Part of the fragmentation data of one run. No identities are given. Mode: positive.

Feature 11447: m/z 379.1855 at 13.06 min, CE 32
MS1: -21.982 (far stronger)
m/z (Th)	rel_int
81.4275	512
361.1579	999

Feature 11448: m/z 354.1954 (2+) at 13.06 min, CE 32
m/z (Th)	rel_int
55.5813	693
162.9797	883
171.3134	888
177.5919	767
186.6271	973
246.4923	735
440.1264	999

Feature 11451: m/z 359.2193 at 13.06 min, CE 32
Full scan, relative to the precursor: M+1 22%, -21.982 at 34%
m/z (Th)	rel_int
359.2194	999

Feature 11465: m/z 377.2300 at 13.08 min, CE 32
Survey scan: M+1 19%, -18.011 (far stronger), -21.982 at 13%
m/z (Th)	rel_int
176.9857	18
202.8720	22
239.9912	18
358.4151	23
359.2173	61
363.1471	32
377.2343	999

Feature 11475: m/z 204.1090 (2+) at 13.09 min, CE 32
m/z (Th)	rel_int
55.0548	67
56.9655	57
84.0445	44
84.9595	63
105.0711	58
119.0864	67
120.0896	51
125.9627	72
126.0553	185
128.9554	45
133.0651	63
134.0683	106
143.9730	125
147.0798	62
148.0846	152
157.9524	58
166.1022	150
171.0705	54
175.1067	326
175.6097	67
175.9626	179
179.0914	247
182.1156	52
186.1360	68
187.9797	56
188.0960	999
188.1323	59
188.5977	188
189.9798	146
190.9990	81
195.1060	131
197.1012	753
197.6040	134
204.1094	139
206.1057	67
321.1416	81

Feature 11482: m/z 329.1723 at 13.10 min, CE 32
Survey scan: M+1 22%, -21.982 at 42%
m/z (Th)	rel_int
81.0702	15
98.9843	347
117.0709	16
119.0853	13
129.0698	18
131.0868	22
132.0894	17
141.0719	13
143.0868	14
157.0997	16
170.1069	17
171.1159	15
174.9916	62
175.0449	16
176.9905	34
185.1293	13
199.1453	12
208.8858	15
214.1691	12
215.1748	16
269.2220	24
283.0594	28
293.2164	15
311.2326	25
329.1729	999

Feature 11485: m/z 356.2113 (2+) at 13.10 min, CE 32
m/z (Th)	rel_int
51.1835	29
86.0958	67
93.0695	31
105.0699	32
107.0482	55
109.1004	71
111.0802	37
117.0697	32
131.0843	41
133.0632	37
134.1165	40
157.1012	33
159.1158	76
162.1117	51
173.1296	34
184.4676	31
191.1411	33
203.1418	38
249.0778	63
267.0847	122
273.2176	42
283.2014	44
301.2165	232
319.2277	495
320.2294	128
338.1959	111
342.1063	36
347.2037	58
358.1754	54
375.1839	999
376.1877	157
393.1967	517
394.1960	39
407.2072	34
574.2648	31
575.0215	30

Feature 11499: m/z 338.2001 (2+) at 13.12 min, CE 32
m/z (Th)	rel_int
67.0544	67
71.0860	68
93.0701	45
99.0804	96
105.0700	70
109.1015	121
117.0702	51
131.0856	78
145.1012	57
147.0808	58
159.1170	133
160.1206	182
169.1018	54
170.1049	87
173.1321	50
185.1315	44
186.1346	61
187.1125	66
188.1156	112
203.1432	71
204.1468	119
205.1231	97
206.1254	137
256.2131	48
266.1986	74
274.2249	188
283.2070	43
284.2091	249
292.2351	139
301.2161	214
302.2198	999
320.2304	707
357.1745	280
375.1848	553
376.1859	92
393.1959	72

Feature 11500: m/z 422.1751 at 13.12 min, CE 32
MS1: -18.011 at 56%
m/z (Th)	rel_int
55.9347	314
71.9293	70
72.9371	122
90.9476	70
165.9716	49
168.9944	57
191.9963	53
194.9737	47
196.9896	51
208.0180	48
220.9899	154
222.0347	156
264.0468	158
278.0625	70
282.0580	281
290.0569	59
296.0719	149
301.0545	51
308.0721	64
319.0633	249
320.0716	56
322.1669	42
335.0876	48
337.0736	373
344.1455	60
358.1762	95
372.1451	427
376.1878	393
390.1579	999
391.1527	71
394.2004	157
404.1634	397
404.2639	55
408.1680	640
409.1674	56
413.2776	44

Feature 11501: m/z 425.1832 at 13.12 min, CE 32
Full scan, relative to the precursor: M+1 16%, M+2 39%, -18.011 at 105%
m/z (Th)	rel_int
131.0010	86
140.9854	94
169.0158	72
170.9960	162
174.9887	163
177.0213	82
182.9948	72
185.0112	311
187.0275	82
189.0057	354
197.0110	111
199.0266	83
203.0215	223
205.0164	63
209.0107	67
211.0257	83
219.0294	62
221.0474	90
237.0428	91
239.0589	106
261.0784	67
263.0564	128
265.0738	70
267.0534	83
277.0723	66
279.0904	67
297.0994	156
319.1184	67
347.1543	223
363.1926	66
365.1650	65
375.1447	857
389.2071	92
393.1568	999
407.2132	163
411.1676	902

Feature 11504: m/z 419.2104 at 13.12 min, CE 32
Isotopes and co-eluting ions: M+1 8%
m/z (Th)	rel_int
55.0546	23
56.9648	61
83.0861	26
93.0698	24
183.0332	34
189.0074	39
191.0373	49
209.0501	57
211.0634	32
330.2563	26
339.1599	56
355.1598	56
357.0751	53
357.1740	999
359.2065	69
365.1813	56
373.1654	89
375.1830	262
377.2192	40
381.2041	204
383.1873	136
389.2024	34
391.1585	34
401.2067	227
401.7269	25
405.1906	27
410.2400	35
410.7320	45

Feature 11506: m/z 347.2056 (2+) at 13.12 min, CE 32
m/z (Th)	rel_int
81.0701	35
99.0809	39
105.0701	41
107.0488	33
109.1014	89
131.0858	41
145.1021	34
147.0804	37
159.1171	94
169.1009	39
173.1317	33
177.0212	46
185.0123	148
185.1319	38
187.1111	50
189.0055	47
203.0226	112
203.1430	80
205.1222	65
219.0683	39
255.2064	41
267.0867	37
273.2221	76
283.2093	83
291.2333	34
301.2159	340
302.2180	65
319.2275	303
329.2406	75
357.1738	424
358.1786	59
375.1845	999
376.1895	149
389.1985	60
393.1961	329
394.1969	61

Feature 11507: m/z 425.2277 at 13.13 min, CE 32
m/z (Th)	rel_int
140.9855	32
143.0014	27
169.0154	43
170.9971	35
171.0325	29
174.9906	53
185.0121	83
187.0279	57
189.0050	84
197.0121	58
199.0277	39
203.0224	50
207.0327	29
209.0101	41
211.0271	50
221.0484	52
223.0268	31
235.0630	37
237.0379	49
239.0595	28
263.0551	60
267.0529	32
277.0720	40
279.0919	34
291.0917	38
297.1010	107
307.1172	29
311.1164	36
319.1229	33
347.1530	58
365.1654	29
375.1452	300
393.1566	520
407.1878	40
411.1677	577
425.2277	999

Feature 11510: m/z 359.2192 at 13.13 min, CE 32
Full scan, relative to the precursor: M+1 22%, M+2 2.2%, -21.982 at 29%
m/z (Th)	rel_int
341.2094	12
359.2192	999

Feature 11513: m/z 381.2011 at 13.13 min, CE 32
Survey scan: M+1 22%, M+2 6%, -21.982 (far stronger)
m/z (Th)	rel_int
281.1132	18
341.2101	10
363.1889	33
379.1884	8
381.2015	999

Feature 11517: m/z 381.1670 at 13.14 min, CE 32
m/z (Th)	rel_int
281.1133	869
341.2069	317
363.1903	999
379.1884	294

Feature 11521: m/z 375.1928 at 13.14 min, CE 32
m/z (Th)	rel_int
56.9648	107
74.0474	27
75.0835	28
153.0228	46
167.0390	34
171.0347	33
171.0686	76
185.0112	49
185.0469	36
189.0081	48
203.0230	31
209.0470	28
233.0852	32
247.1050	39
248.0716	37
249.0779	256
261.0782	87
267.0910	526
279.0878	93
285.0977	67
291.0875	52
293.1009	44
339.1639	54
343.2386	60
357.1735	999
358.0170	33
361.1996	44
366.1039	34

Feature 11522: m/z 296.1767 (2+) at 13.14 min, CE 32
m/z (Th)	rel_int
60.0812	206
67.0548	130
79.0543	120
81.0699	164
85.0285	999
88.0393	65
91.0545	131
93.0698	170
95.0857	185
105.0704	173
107.0852	113
109.1008	79
117.0699	84
119.0850	143
121.1014	122
131.0860	155
133.1012	141
135.1170	87
144.1022	195
145.1016	136
147.1172	108
159.1168	116
162.1126	110
173.1333	92
173.6042	63
175.1482	77
193.6200	103
194.6268	72
200.6282	111
215.1806	63
220.9898	67
235.6668	347
236.1683	72
256.1550	162
299.0616	194
327.2300	90

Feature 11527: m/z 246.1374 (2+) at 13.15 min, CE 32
m/z (Th)	rel_int
71.0859	45
99.0805	460
155.0383	58
157.0867	78
165.9036	80
168.9257	97
173.0488	212
179.0924	62
180.0822	102
183.9120	999
183.9471	64
185.9282	152
188.0965	375
188.5985	47
197.1007	325
199.9428	365
201.9237	187
203.9393	128
204.1092	79
206.1083	46
213.9592	333
215.1400	46
217.3192	53
217.9545	502
231.9695	209
237.1335	155
237.6320	44
246.1373	534
259.1039	45
277.1117	67
279.0886	48
375.1871	334
376.1823	60
393.1934	344
394.1998	65
407.2182	54

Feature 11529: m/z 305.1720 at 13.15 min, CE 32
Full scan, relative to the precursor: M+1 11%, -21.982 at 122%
m/z (Th)	rel_int
51.9400	120
67.9347	243
83.9294	57
84.9367	85
130.8804	56
185.8704	65
201.8649	202
202.8730	572
203.8795	199
216.8858	114
218.8681	999
219.8732	244
220.8837	924
221.8820	86
232.8806	65
234.8986	124
242.9046	101
276.8517	58
290.9598	211
291.0813	130

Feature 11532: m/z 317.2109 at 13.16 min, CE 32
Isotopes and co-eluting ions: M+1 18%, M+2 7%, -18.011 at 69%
m/z (Th)	rel_int
67.0541	59
81.0701	67
91.0540	65
97.0648	50
99.0807	52
105.0698	88
109.0644	63
117.0699	77
119.0855	76
121.0650	76
129.0705	51
131.0861	88
133.0647	109
143.0859	72
145.0646	185
147.0800	73
155.0851	86
159.0809	406
167.0862	62
169.1003	102
173.0957	59
183.1176	105
185.0982	104
191.1436	85
193.1029	54
197.0959	63
201.1273	90
203.1435	188
211.1120	108
215.1432	833
253.1951	59
263.1758	97
271.2058	61
281.1895	410
299.2004	999
317.2086	563

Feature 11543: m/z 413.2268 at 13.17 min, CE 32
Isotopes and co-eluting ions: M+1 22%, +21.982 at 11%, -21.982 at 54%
m/z (Th)	rel_int
71.0860	21
267.0978	81
273.1111	21
285.1075	84
301.1405	63
325.2163	55
363.1898	83
381.2019	374
395.2313	22
399.2129	999

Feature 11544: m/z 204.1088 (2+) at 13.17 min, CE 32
m/z (Th)	rel_int
84.0445	155
84.9598	160
105.0705	148
106.0732	131
119.0855	83
120.0898	98
125.9616	190
126.0549	319
128.0039	80
134.0641	204
138.0548	116
143.9719	237
144.0662	92
145.1004	78
147.0807	114
148.0843	304
156.9607	79
157.9520	110
159.1184	118
161.9821	113
162.1353	80
166.1021	121
175.1071	299
175.9618	260
179.0921	210
186.1372	111
187.9765	125
188.0959	999
188.5982	259
189.9767	364
190.9958	133
195.1032	122
197.1009	648
197.6021	76
204.1079	186
321.1408	109

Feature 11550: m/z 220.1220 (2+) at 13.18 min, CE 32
m/z (Th)	rel_int
57.1511	70
70.4763	59
72.9373	65
74.7348	59
84.9594	119
99.0801	168
145.9664	112
159.9957	67
161.0127	85
162.0133	111
163.0061	193
163.9774	93
166.1010	75
173.9743	66
174.0123	174
175.0055	137
175.1067	134
179.0905	204
188.0958	866
188.5967	129
192.0196	102
195.1033	164
197.1013	999
197.6030	223
202.1687	77
204.1092	114
204.1477	270
205.1223	429
206.1042	106
321.1389	70

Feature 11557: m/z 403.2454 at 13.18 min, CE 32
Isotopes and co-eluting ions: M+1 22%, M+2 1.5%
m/z (Th)	rel_int
385.2336	25
403.2455	999

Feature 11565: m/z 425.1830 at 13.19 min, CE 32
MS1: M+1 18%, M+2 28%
m/z (Th)	rel_int
69.0695	26
80.9487	29
85.1208	26
125.0651	23
169.0181	25
187.0270	36
189.0064	56
192.9963	26
197.0133	40
297.0990	33
303.1083	29
319.1182	32
321.1294	46
348.3352	27
365.1717	37
367.2257	77
375.1428	114
385.2307	60
389.2048	132
393.1570	329
407.2175	999
411.1676	371

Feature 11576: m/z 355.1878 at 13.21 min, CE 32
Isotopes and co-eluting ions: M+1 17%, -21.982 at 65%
m/z (Th)	rel_int
247.1020	889
309.2556	874
341.2408	999

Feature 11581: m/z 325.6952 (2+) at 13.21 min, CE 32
m/z (Th)	rel_int
60.0810	198
67.0546	223
76.0395	156
79.0543	181
81.0698	235
85.0285	999
91.0544	212
93.0702	257
95.0861	290
105.0705	250
116.0172	165
119.0860	150
121.1010	212
131.0859	171
133.1026	134
144.1025	246
145.0631	190
162.0235	209
162.1123	190
173.6038	169
187.6226	175
194.6294	167
202.8736	470
203.8750	169
218.8686	262
219.8712	136
220.8834	396
236.6760	342
256.1563	146
278.9449	162
290.9643	335
296.9522	432
297.9561	176
308.9720	264
314.9635	235
325.6956	156

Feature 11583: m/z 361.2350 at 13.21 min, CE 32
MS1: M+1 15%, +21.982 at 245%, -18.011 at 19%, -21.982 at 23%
m/z (Th)	rel_int
77.8036	16
130.0501	17
142.4752	17
343.2342	50
361.2366	999

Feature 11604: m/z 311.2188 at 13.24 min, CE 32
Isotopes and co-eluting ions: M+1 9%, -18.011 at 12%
m/z (Th)	rel_int
57.0702	35
80.9480	51
84.9592	65
85.0285	78
96.9389	27
208.8866	44
218.8711	43
225.0445	55
296.9213	41
311.2226	999

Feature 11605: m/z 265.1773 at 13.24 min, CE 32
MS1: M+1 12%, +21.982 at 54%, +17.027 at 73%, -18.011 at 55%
m/z (Th)	rel_int
81.0694	427
84.9597	439
95.0855	319
96.9378	428
135.0804	392
135.1174	344
146.9752	531
153.0554	669
188.9732	281
190.9873	273
202.9853	966
218.8754	303
219.1749	514
219.9006	298
220.9961	999
227.9530	752
232.9952	595
236.9577	551
237.9100	395
247.1698	965
251.0080	628

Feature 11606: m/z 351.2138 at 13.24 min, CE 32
m/z (Th)	rel_int
67.9347	35
80.9484	21
84.9373	31
90.8887	25
139.0157	45
202.8742	149
203.8755	25
209.0799	35
213.9214	25
216.8919	36
218.8682	198
219.8794	34
220.8842	201
258.8612	31
267.2826	23
272.9866	32
274.9775	83
304.9435	192
319.2288	67
322.9568	197
333.2102	33
336.9368	40
351.2139	999

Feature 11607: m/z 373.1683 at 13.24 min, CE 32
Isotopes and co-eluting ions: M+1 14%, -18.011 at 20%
m/z (Th)	rel_int
69.0699	298
84.0805	315
99.9341	305
189.2288	296
247.0984	283
355.1655	999
359.2047	403

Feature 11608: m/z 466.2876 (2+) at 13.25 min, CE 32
m/z (Th)	rel_int
81.0699	95
91.0544	142
105.0698	181
107.0496	174
116.5644	142
116.5821	136
119.0492	218
121.0670	74
123.0445	267
147.0443	176
165.0543	142
202.1586	350
214.1590	111
258.2326	76
261.1722	81
274.1838	99
301.2143	122
328.2265	74
420.2923	999
434.2898	121
443.2991	137
443.7877	87
448.2835	387
448.7755	96
456.7954	168
457.2843	636
457.7859	303

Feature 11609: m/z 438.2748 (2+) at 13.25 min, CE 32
m/z (Th)	rel_int
62.8941	75
70.3574	71
81.0691	110
107.0492	383
115.6565	78
119.0498	142
123.0449	409
147.0436	306
165.0545	418
302.8213	91
397.2689	130
406.2686	132
411.2570	278
420.2693	650
420.7716	398
428.7545	133
429.2691	999
429.7684	350
438.2731	694

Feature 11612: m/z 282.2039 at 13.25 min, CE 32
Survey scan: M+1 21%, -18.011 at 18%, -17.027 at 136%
m/z (Th)	rel_int
84.9599	42
201.9393	32
218.0558	35
250.1778	999

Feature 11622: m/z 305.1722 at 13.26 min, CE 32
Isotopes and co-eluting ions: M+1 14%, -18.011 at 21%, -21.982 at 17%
m/z (Th)	rel_int
51.9401	14
65.9812	5
67.9347	18
84.9376	8
102.9484	6
114.9484	6
121.9206	6
197.0867	5
201.8656	22
202.8731	67
203.8802	18
215.0960	14
216.8892	9
218.8682	84
219.8732	28
220.8847	101
221.8855	11
230.8665	11
231.0676	5
233.1079	22
234.8996	16
242.9052	13
248.8770	5
249.0790	10
273.0788	13
273.1383	30
276.9461	8
290.9637	23
291.0865	10
291.1547	8
305.1708	999

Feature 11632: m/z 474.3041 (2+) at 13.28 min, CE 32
m/z (Th)	rel_int
69.0703	34
81.0702	42
105.0699	20
107.0492	117
109.0645	23
119.0502	115
121.0650	36
123.0446	213
129.4488	20
147.0442	105
165.0550	127
184.1195	18
236.1659	25
316.2299	29
334.2322	23
385.2364	21
386.3096	24
404.3264	30
408.2419	26
428.3056	26
433.2924	38
433.7829	22
442.2931	76
442.7982	29
448.3110	27
450.3230	34
450.7917	34
451.3041	118
451.8122	42
455.7828	36
456.2811	80
456.7910	31
464.8018	92
465.2960	326
465.7995	150
474.3056	999

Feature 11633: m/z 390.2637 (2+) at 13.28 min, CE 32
m/z (Th)	rel_int
55.0543	152
62.6664	145
65.9487	134
66.1023	129
69.1587	124
71.0856	151
81.0707	158
81.9820	140
82.5481	129
84.0808	396
260.9144	144
340.2484	222
349.2522	441
350.2477	139
354.2153	174
358.1782	287
358.2592	490
358.7635	307
367.2614	283
372.2448	450
376.1892	999
381.2550	501
394.1962	162
529.8648	183

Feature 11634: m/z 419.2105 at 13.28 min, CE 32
m/z (Th)	rel_int
81.0694	34
87.9074	22
202.1312	43
215.0934	34
233.1057	72
355.1555	28
357.2401	999
359.2195	532
371.1504	39
373.1692	58
375.2454	51
400.7218	28
401.2216	36
410.7344	44

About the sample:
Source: Homo sapiens
MS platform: Thermo Q Exactive HF-X Orbitrap
Birth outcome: Live birth
Clinical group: low semen quality
Material: seminal plasma
Sample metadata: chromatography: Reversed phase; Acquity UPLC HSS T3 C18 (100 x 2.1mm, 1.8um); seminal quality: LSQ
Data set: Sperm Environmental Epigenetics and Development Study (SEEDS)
